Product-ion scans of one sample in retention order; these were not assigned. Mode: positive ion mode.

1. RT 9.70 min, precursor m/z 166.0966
strong (>30%): 125.0878
medium (5-30%): 124.0819

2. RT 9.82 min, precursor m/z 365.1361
strong (>30%): 365.1349
medium (5-30%): 196.8665 226.9502 252.8855 295.9636 300.9166 305.0636 351.2366 363.1657

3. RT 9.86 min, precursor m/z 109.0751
strong (>30%): 109.0747
medium (5-30%): 92.0562

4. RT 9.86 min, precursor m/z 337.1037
strong (>30%): 278.1240 337.1014
medium (5-30%): 90.9739 335.2011

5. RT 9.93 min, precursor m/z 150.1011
strong (>30%): 150.1016
medium (5-30%): 123.0951

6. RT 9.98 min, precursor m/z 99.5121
strong (>30%): 79.0181 88.0050 88.0230 97.0076
medium (5-30%): 74.9376 83.9959 89.9980 91.0067 97.0293
weak (<5%): 88.9500

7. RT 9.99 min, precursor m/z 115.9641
strong (>30%): 74.9412 115.9649
medium (5-30%): 97.0088 110.9550

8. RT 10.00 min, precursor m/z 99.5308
strong (>30%): 88.0238 97.0280
medium (5-30%): 77.9990 79.0177 87.0035 88.0034 90.9469 96.0111 97.0118 98.0256
weak (<5%): 78.9984 81.0257 91.0268 98.0058

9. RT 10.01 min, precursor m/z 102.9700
strong (>30%): 79.0164 84.9597 88.0233 102.9716
medium (5-30%): 88.0506 97.0288 97.0522 100.0309

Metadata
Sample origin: Homo sapiens
Instrument: maXis
Study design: Skin swabs from healthy women were analysed by LC-MS/MS to study chemical changes on facial skin relevant to a beauty product. Samples come from several skin sites (A and B series, sites 01-03) across panelists and plates, with blanks and a reference personal care product.
Sample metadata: clinical group: healthy; method: C18 reverse phase, ESI positive, maXis; material: facial skin swab; extract: ethanol-water 1:1
Study: Shiseido skin samples
MassIVE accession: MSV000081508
